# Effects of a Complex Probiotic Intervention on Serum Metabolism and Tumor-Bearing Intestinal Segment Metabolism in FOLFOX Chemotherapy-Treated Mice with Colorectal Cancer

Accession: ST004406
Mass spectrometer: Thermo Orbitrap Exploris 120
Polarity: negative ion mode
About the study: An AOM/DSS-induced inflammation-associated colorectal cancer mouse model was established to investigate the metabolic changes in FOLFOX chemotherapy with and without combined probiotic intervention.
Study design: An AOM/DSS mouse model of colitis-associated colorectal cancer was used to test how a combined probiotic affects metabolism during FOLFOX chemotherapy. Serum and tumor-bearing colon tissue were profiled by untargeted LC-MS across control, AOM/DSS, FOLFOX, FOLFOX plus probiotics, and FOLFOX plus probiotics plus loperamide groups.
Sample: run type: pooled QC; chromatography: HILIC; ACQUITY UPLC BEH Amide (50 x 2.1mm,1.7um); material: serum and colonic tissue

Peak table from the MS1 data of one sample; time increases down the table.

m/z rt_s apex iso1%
392.227 54 1.8e5 -
222.963 54 1.6e5 -
117.055 54 1.7e6 -
574.285 54 1.5e6 -
575.267 54 1.5e6 42
557.258 54 1.1e6 29
446.238 54 9.4e5 25
83.025 54 5.9e5 -
497.288 54 5.4e5 -
604.307 54 2.9e5 -
152.082 54 2.5e5 -
282.028 54 2.1e5 -
533.295 54 1.9e5 -
232.975 54 1.9e5 -
469.256 54 1.8e5 -
471.258 54 1.7e5 -
485.201 54 1.5e5 -
275.051 55 1.3e6 13
271.075 55 5.1e5 -
465.245 55 3.9e5 -
468.220 55 3.2e5 -
579.240 55 2.6e5 -
481.220 55 2.3e5 -
484.193 55 1.6e5 -
329.232 56 1.3e6 24
155.001 56 1.2e6 -
323.087 56 2.7e5 -
210.016 56 2.6e5 -
281.088 56 2.6e5 -
156.066 56 2.1e5 -
568.250 56 1.9e5 -
565.275 56 1.9e5 -
584.222 56 1.8e5 -
84.009 56 5.3e5 -
375.183 56 1.9e5 -
479.230 56 1.5e5 -
122.981 56 1.5e5 -
761.579 57 2.5e5 -
356.097 57 2.0e5 -
187.037 57 1.9e5 -
183.986 57 1.7e5 -
250.032 57 1.5e5 -
255.011 58 3.9e5 -
247.058 58 3.4e5 -
144.030 58 3.2e5 -
121.065 58 2.6e5 -
203.011 58 1.9e5 -
112.015 58 1.9e5 -
199.959 58 1.8e5 -
257.986 58 1.8e5 -
159.965 58 1.7e5 -
377.026 58 1.6e5 -
114.056 58 1.4e5 -
202.071 58 1.8e6 9
156.990 58 1.7e6 -
113.024 58 1.1e6 -
376.087 58 4.5e5 -
117.928 58 2.3e5 -
361.053 58 2.2e5 -
366.132 58 2.2e5 -
235.973 58 2.1e5 -
207.952 58 2.1e5 -
340.088 58 1.8e5 -
248.034 58 1.7e5 -
194.990 58 1.7e5 -
270.985 58 1.7e5 -
393.113 58 1.6e5 -
275.012 58 1.5e5 -
290.986 58 1.5e5 -
217.002 59 9.4e5 11
201.025 59 9.3e5 -
162.939 59 4.9e5 -
265.067 59 4.5e5 -
143.991 59 4.3e5 -
272.038 59 4.0e5 -
181.011 59 3.7e5 -
413.056 59 3.5e5 -
114.019 59 3.4e5 -
262.092 59 3.2e5 -
196.985 59 2.7e5 -
323.061 59 2.5e5 -
212.040 59 2.0e5 -
146.965 60 1.6e6 -
72.009 60 2.9e5 -
131.034 60 8.2e5 -
159.029 60 3.6e5 -
287.611 60 1.8e5 -
209.045 60 1.7e5 -
225.076 60 1.5e5 -
219.977 60 1.5e5 -
203.022 60 1.5e5 -
193.024 60 1.5e5 -
209.066 62 9.2e5 -
288.618 62 2.3e5 -
469.224 62 1.5e5 -
311.222 62 9.7e5 20
135.920 62 7.3e5 -
238.048 62 7.1e5 -
116.972 62 5.5e5 -
132.946 62 1.8e5 -
118.969 62 1.8e5 -
449.242 62 1.7e5 -
119.946 63 1.7e6 -
303.137 63 7.2e5 16
223.996 63 6.3e5 -
135.894 63 6.1e5 -
209.948 63 6.1e5 -
340.079 63 6.0e5 -
226.983 63 5.9e5 -
121.943 63 5.8e5 -
137.917 63 2.8e5 -
226.976 63 2.5e5 -
244.022 63 2.4e5 -
240.045 63 2.2e5 -
342.076 63 2.0e5 -
465.216 63 1.9e5 -
276.028 63 1.8e5 -
317.017 63 1.7e5 -
194.056 63 1.5e5 -
711.418 63 1.5e5 -
195.945 63 1.5e5 -
134.047 64 8.0e5 -
236.092 64 6.5e5 -
321.094 64 4.6e5 -
224.067 64 4.1e5 -
454.279 64 4.0e5 -
112.896 64 4.0e5 -
182.929 64 3.0e5 -
822.564 64 2.8e5 46
170.023 64 2.8e5 -
339.113 64 2.6e5 -
409.090 64 2.5e5 -
168.033 64 2.3e5 -
501.193 64 2.3e5 -
387.192 64 2.2e5 -
137.891 64 2.1e5 -
168.857 64 2.1e5 -
171.888 64 2.1e5 -
258.054 64 2.0e5 -
485.219 64 1.9e5 -
712.430 64 1.9e5 -
152.883 64 1.8e5 -
166.860 64 1.8e5 -
485.090 64 1.7e5 -
211.108 64 1.6e5 -
173.885 64 1.5e5 -
749.530 64 1.5e5 -
794.544 64 9.9e5 51
792.529 64 8.8e5 53
816.529 64 7.7e5 54
844.559 64 7.1e5 53
820.560 64 6.0e5 -
684.399 64 5.0e5 41
737.534 64 4.7e5 44
818.541 64 4.5e5 -
329.189 64 3.8e5 -
146.866 64 2.3e5 -
413.245 64 2.2e5 -
842.543 64 2.1e5 -
840.529 64 1.9e5 -
96.969 64 1.8e5 -
155.910 64 1.7e5 -
367.044 65 1.2e6 -
768.527 65 2.5e5 -
303.082 65 2.0e5 -
144.869 65 1.9e5 -
772.526 65 1.6e5 79
766.511 65 1.6e5 -
328.077 66 3.1e5 -
188.022 66 1.5e5 -
200.056 66 1.1e6 -
281.014 66 5.2e5 -
110.024 66 2.9e5 -
462.987 66 2.6e5 -
97.965 66 2.2e5 -
515.990 66 2.2e5 -
523.107 66 2.0e5 -
927.673 66 1.9e5 -
145.002 66 1.6e5 -
875.336 66 1.5e5 -
1050.015 67 6.5e5 62
980.010 67 4.1e5 -
697.327 67 3.1e5 -
152.035 67 2.9e5 -
320.063 67 2.8e5 -
692.668 67 2.7e5 -
978.015 67 2.3e5 -
927.009 67 2.1e5 -
997.014 67 2.0e5 -
834.009 67 1.9e5 -
1160.021 67 1.7e5 -
354.984 67 1.7e5 -
983.340 67 1.7e5 -
925.014 67 1.7e5 -
917.508 67 1.6e5 -
463.986 67 1.6e5 -
766.667 67 1.6e5 -
642.327 67 1.5e5 -
838.003 68 9.8e5 39
142.972 68 8.7e5 -
